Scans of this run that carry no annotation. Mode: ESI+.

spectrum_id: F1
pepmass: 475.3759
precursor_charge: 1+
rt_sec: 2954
mz: [113.094, 141.114, 169.170, 289.073, 303.207, 307.180, 335.295, 339.298, 457.547, 460.288]
intensity: [28, 45, 38, 32, 30, 62, 34, 100, 40, 24]

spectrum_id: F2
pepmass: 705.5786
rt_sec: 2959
mz: [124.999, 184.073, 185.077, 186.077]
intensity: [2, 100, 27, 12]

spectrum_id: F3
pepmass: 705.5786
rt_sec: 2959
mz: [183.957, 184.957, 186.140, 579.329, 687.609, 688.419]
intensity: [100, 39, 8, 1, 26, 2]

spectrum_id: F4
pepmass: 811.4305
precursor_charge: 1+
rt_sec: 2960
mz: [184.073, 263.085, 293.095, 303.116, 331.148, 345.164, 373.158, 391.169, 447.194, 713.455]
intensity: [31, 12, 13, 14, 16, 4, 51, 21, 6, 100]

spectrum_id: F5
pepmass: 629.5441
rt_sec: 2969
mz: [203.077, 204.124, 269.160, 270.134, 271.193, 341.253, 342.256, 343.250, 344.271, 345.246]
intensity: [3, 3, 5, 7, 3, 50, 100, 67, 4, 3]

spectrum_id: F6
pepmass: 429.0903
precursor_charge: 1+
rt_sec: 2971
mz: [126.929, 249.297, 341.010, 342.070, 357.900]
intensity: [3, 6, 100, 12, 9]

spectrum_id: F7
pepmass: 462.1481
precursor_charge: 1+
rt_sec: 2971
mz: [95.085, 149.045, 150.043, 167.055, 197.021, 341.017, 342.017, 359.028, 360.028, 430.089]
intensity: [6, 28, 8, 6, 8, 25, 70, 34, 100, 29]

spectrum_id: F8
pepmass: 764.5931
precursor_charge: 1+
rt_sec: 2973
mz: [184.014, 575.515, 579.585, 623.715, 625.510, 666.712, 667.540, 746.665, 747.581, 748.332]
intensity: [31, 22, 30, 62, 19, 33, 49, 100, 30, 20]

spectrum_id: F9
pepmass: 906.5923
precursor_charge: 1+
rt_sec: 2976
mz: [281.053, 429.144, 627.650, 628.551, 629.622, 651.563, 825.695, 847.732, 848.668, 889.576]
intensity: [25, 51, 23, 33, 62, 32, 19, 31, 66, 100]

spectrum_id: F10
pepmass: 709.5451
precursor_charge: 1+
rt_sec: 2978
mz: [125.000, 184.073, 185.077, 186.077, 187.081]
intensity: [2, 100, 35, 29, 4]

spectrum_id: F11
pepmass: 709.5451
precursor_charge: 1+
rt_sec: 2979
mz: [184.005, 185.016, 185.993, 187.031, 453.486, 480.458, 497.334, 499.409, 674.786, 691.630]
intensity: [100, 43, 30, 3, 1, 1, 1, 1, 1, 3]

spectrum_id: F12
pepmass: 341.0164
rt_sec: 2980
mz: [95.119, 110.996, 123.009, 137.179, 249.229, 265.277, 267.307, 285.270, 325.062, 325.959]
intensity: [7, 3, 7, 3, 4, 3, 9, 13, 100, 17]

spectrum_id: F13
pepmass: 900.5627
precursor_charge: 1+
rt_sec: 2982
mz: [627.544, 640.600, 642.567, 661.609, 715.471, 760.451, 802.354, 814.561, 881.729, 882.621]
intensity: [19, 45, 27, 13, 100, 94, 22, 12, 12, 24]

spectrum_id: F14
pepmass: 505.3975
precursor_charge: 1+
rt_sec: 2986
mz: [185.131, 343.261, 447.401, 469.455, 486.112, 487.516]
intensity: [11, 40, 31, 8, 32, 100]

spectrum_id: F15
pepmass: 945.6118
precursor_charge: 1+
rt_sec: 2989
mz: [319.161, 624.508, 627.640, 759.599, 760.544, 761.770, 858.430, 887.589, 926.841, 927.762]
intensity: [9, 8, 26, 5, 100, 8, 22, 6, 8, 16]

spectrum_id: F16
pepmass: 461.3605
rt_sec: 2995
mz: [141.151, 148.931, 155.132, 289.143, 303.220, 307.165, 321.386, 443.437, 444.368, 445.300]
intensity: [40, 12, 37, 100, 73, 24, 13, 30, 27, 18]

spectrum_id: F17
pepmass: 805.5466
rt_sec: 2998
mz: [265.057, 448.450, 513.455, 580.416, 622.835, 651.707, 681.593, 743.837, 787.566, 788.722]
intensity: [13, 13, 14, 14, 30, 100, 12, 12, 65, 30]

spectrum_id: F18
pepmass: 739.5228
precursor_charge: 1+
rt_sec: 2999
mz: [180.992, 303.354, 347.063, 428.203, 475.243, 534.532, 654.414, 680.373, 695.725, 721.573]
intensity: [36, 33, 50, 42, 47, 33, 73, 42, 37, 100]

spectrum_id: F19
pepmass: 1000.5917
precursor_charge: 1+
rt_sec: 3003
mz: [348.285, 361.176, 362.234, 616.472, 651.600, 767.341, 818.191, 942.152, 942.994, 982.774]
intensity: [84, 44, 65, 96, 68, 65, 79, 100, 54, 55]

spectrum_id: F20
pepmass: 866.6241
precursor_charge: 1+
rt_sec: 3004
mz: [627.924, 651.596, 652.642, 680.037, 681.556, 785.649, 807.553, 808.620, 832.204, 848.500]
intensity: [6, 13, 50, 12, 35, 13, 15, 100, 6, 22]

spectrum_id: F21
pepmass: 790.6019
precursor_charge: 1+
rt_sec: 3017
mz: [370.202, 608.663, 609.741, 610.445, 647.544, 649.515, 664.377, 692.535, 731.463, 772.799]
intensity: [42, 25, 28, 20, 20, 28, 36, 100, 22, 38]

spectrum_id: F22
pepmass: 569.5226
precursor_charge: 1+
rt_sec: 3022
mz: [104.107, 118.936, 123.939, 127.827, 127.932, 171.020, 184.073, 185.076, 314.754, 486.335]
intensity: [8, 5, 5, 5, 6, 6, 100, 19, 6, 6]

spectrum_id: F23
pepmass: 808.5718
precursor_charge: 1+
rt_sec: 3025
mz: [183.976, 185.004, 186.005, 551.270, 552.376]
intensity: [100, 28, 11, 1, 2]

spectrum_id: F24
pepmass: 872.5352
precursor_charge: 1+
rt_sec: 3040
mz: [120.966, 124.037, 222.014, 223.017, 443.253, 487.222, 651.535, 652.539, 673.517, 674.521]
intensity: [21, 8, 100, 2, 2, 2, 8, 3, 19, 6]

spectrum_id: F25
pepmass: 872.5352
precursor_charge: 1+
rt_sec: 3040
mz: [221.926, 588.331, 651.611, 673.518, 674.537, 771.468, 772.548, 785.431, 840.572]
intensity: [80, 3, 15, 79, 2, 100, 3, 1, 1]

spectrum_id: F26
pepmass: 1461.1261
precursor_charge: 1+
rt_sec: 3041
mz: [729.596, 730.567, 731.767, 732.548, 743.624, 746.544, 912.732, 913.700, 914.784, 915.612]
intensity: [63, 8, 7, 69, 5, 10, 4, 4, 8, 100]

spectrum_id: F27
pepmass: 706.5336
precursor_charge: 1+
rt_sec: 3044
mz: [339.960, 352.154, 372.269, 445.452, 530.213, 636.311, 682.211, 698.162]
intensity: [24, 100, 55, 67, 52, 71, 13, 48]

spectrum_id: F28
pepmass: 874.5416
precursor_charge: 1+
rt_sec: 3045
mz: [102.055, 120.966, 124.037, 222.013, 223.017, 224.017, 653.540, 673.513, 674.518, 675.522]
intensity: [2, 24, 7, 100, 17, 11, 8, 2, 4, 19]

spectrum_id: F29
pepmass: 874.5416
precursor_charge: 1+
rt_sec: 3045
mz: [221.941, 222.937, 223.941, 653.526, 673.630, 674.580, 675.542, 689.522, 772.558, 773.522]
intensity: [89, 16, 8, 14, 11, 27, 73, 9, 34, 100]

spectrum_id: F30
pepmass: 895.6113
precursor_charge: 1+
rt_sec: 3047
mz: [244.009, 283.065, 613.714, 635.533, 651.666, 710.531, 712.464, 758.615, 772.354, 836.546]
intensity: [4, 5, 18, 7, 100, 5, 35, 18, 6, 5]

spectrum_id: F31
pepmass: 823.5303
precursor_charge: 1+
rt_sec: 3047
mz: [176.992, 195.002, 196.006, 197.007, 342.307, 629.541, 650.519, 651.522, 669.532, 823.532]
intensity: [4, 100, 15, 11, 4, 8, 3, 22, 3, 3]

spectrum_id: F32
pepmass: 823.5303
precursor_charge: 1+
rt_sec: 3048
mz: [194.926, 627.625, 629.659, 649.550, 650.595, 651.569, 669.668]
intensity: [5, 1, 6, 12, 14, 100, 2]

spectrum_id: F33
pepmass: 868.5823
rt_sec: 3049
mz: [528.173, 628.808, 683.471, 685.544, 686.367, 748.622, 770.615, 809.409, 850.814, 851.436]
intensity: [5, 6, 5, 100, 11, 5, 13, 32, 5, 4]

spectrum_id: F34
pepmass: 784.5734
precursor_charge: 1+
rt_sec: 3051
mz: [184.008, 184.995, 186.024, 207.929, 546.356, 577.597, 643.516, 697.544, 723.543, 766.621]
intensity: [100, 29, 12, 4, 2, 4, 6, 3, 2, 3]

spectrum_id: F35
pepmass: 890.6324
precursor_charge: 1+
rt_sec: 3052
mz: [238.044, 672.380, 691.431, 707.423, 708.083, 789.595, 830.424, 831.487, 832.630, 872.647]
intensity: [6, 6, 13, 100, 9, 14, 7, 45, 9, 9]

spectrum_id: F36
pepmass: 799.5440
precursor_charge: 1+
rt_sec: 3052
mz: [120.966, 184.073, 195.002, 222.013, 223.016, 339.287, 341.304, 459.246, 461.264, 799.534]
intensity: [59, 46, 58, 100, 10, 42, 55, 22, 22, 12]

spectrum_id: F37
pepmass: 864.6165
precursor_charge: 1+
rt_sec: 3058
mz: [100.097, 108.964, 184.072, 242.054, 323.847, 403.852, 453.990, 490.137, 656.012, 681.398]
intensity: [5, 5, 44, 100, 6, 6, 5, 5, 6, 28]

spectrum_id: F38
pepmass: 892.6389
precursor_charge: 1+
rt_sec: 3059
mz: [385.225, 521.236, 564.280, 707.431, 708.546, 709.453, 805.497, 833.598, 834.596, 874.695]
intensity: [15, 12, 36, 60, 20, 33, 27, 27, 100, 34]

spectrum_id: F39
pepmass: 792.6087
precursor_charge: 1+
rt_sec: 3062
mz: [91.055, 133.101, 170.058, 184.073, 185.077, 186.076, 294.313, 509.203, 623.503, 651.530]
intensity: [3, 3, 6, 100, 8, 3, 5, 7, 18, 6]

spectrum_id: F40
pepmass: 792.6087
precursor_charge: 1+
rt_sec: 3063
mz: [264.847, 465.287, 509.264, 524.212, 607.563, 623.527, 651.430, 652.679, 694.526, 774.605]
intensity: [19, 44, 79, 19, 24, 100, 16, 48, 38, 21]

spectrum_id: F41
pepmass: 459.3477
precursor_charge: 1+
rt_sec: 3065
mz: [194.064, 206.032, 320.331, 376.250, 400.365, 407.383, 408.267, 423.390, 442.377, 443.374]
intensity: [4, 20, 3, 49, 3, 3, 5, 12, 100, 5]

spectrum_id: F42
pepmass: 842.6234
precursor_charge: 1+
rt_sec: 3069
mz: [313.326, 443.392, 623.610, 658.706, 660.554, 664.740, 745.644, 759.501, 783.546, 786.875]
intensity: [21, 25, 100, 27, 28, 18, 29, 31, 34, 27]

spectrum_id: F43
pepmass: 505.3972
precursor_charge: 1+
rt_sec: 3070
mz: [267.335, 281.065, 487.513]
intensity: [100, 18, 61]

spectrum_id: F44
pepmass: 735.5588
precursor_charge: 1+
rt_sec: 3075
mz: [98.984, 125.000, 184.073, 185.077, 186.077, 187.081]
intensity: [1, 6, 100, 34, 25, 4]

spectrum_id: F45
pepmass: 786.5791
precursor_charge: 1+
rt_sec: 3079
mz: [125.000, 127.004, 184.073, 185.077, 186.077, 187.081, 188.082]
intensity: [5, 2, 100, 41, 43, 10, 2]

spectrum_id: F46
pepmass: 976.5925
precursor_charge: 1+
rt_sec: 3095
mz: [350.054, 354.299, 412.201, 623.632, 757.553, 782.600, 783.213, 890.701, 900.670, 948.362]
intensity: [20, 10, 6, 13, 10, 100, 8, 11, 14, 6]

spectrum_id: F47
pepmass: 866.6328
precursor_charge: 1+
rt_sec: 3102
mz: [184.125, 623.609, 626.496, 683.421, 686.556, 806.770, 807.455, 808.606, 809.329, 848.570]
intensity: [11, 3, 4, 62, 4, 6, 52, 100, 5, 12]

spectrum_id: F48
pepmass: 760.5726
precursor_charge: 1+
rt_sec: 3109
mz: [183.952, 185.020, 186.077, 498.332, 504.281, 522.016]
intensity: [100, 26, 12, 3, 3, 2]

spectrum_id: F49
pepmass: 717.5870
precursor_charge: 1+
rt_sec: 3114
mz: [184.202, 191.086, 376.033, 593.672, 699.899, 717.594]
intensity: [41, 5, 33, 18, 28, 100]

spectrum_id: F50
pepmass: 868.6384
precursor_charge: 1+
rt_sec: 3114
mz: [356.047, 407.939, 485.452, 576.490, 586.458, 685.455, 781.723, 809.501, 810.721, 834.657]
intensity: [27, 23, 21, 49, 67, 39, 54, 78, 100, 23]

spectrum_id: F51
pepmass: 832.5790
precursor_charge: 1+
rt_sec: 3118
mz: [184.029, 445.426, 495.200, 548.875, 550.475, 648.654, 649.503, 772.660, 773.584, 809.647]
intensity: [87, 2, 2, 6, 2, 6, 10, 19, 100, 2]

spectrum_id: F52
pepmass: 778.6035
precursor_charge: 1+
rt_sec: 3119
mz: [240.089, 243.108, 310.293, 477.170, 536.647, 604.565, 616.829, 750.381]
intensity: [49, 55, 100, 57, 32, 44, 38, 38]

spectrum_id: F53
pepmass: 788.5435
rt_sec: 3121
mz: [186.135, 603.667, 645.499, 646.602, 647.599, 664.490, 665.725, 690.554, 744.960, 745.587]
intensity: [7, 17, 8, 10, 92, 14, 15, 17, 25, 100]

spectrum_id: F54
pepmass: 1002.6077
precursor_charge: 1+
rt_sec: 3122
mz: [254.158, 352.170, 429.359, 456.317, 599.108, 651.661, 808.594, 858.273, 884.754, 984.834]
intensity: [12, 15, 13, 16, 28, 100, 79, 23, 21, 32]

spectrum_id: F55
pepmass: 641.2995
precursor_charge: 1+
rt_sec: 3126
mz: [249.214, 267.279, 283.339, 284.347, 340.047, 355.361, 358.388, 606.378, 622.676, 624.305]
intensity: [2, 42, 5, 4, 15, 2, 4, 5, 7, 100]

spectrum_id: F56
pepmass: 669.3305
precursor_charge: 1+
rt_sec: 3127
mz: [311.345, 327.283, 529.559, 571.543, 586.656, 611.681, 624.464, 639.553, 651.497, 652.600]
intensity: [17, 16, 15, 24, 51, 17, 16, 17, 100, 58]

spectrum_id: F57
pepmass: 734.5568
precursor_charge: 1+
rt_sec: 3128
mz: [183.972, 185.005, 186.040, 371.359, 478.196, 496.353, 497.434, 623.430, 636.551, 734.568]
intensity: [100, 21, 9, 1, 1, 1, 3, 2, 1, 12]

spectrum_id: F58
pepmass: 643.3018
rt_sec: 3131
mz: [155.163, 267.314, 268.296, 269.257, 339.962, 341.035, 341.992, 624.199, 625.574, 626.358]
intensity: [2, 47, 18, 6, 10, 3, 10, 4, 25, 100]

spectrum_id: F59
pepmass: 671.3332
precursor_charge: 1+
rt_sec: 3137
mz: [165.113, 573.204, 614.503, 619.446, 653.602]
intensity: [24, 74, 48, 57, 100]

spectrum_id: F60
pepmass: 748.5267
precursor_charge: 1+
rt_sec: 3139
mz: [184.030, 185.030, 290.263, 361.262, 388.250, 388.940, 484.295, 607.533, 624.615, 730.582]
intensity: [12, 3, 1, 24, 100, 3, 1, 7, 1, 14]

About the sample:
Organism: Mus musculus
Instrument: LTQ Orbitrap Velos
Run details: extract: MPLEx chloroform/methanol, lipid phase; treatment: wild-type West Nile virus; time: 4 days; strain: C57BL/6J; material: brain cortex; method: LC-MS/MS lipidomics, positive mode, C18 150 mm
Dataset: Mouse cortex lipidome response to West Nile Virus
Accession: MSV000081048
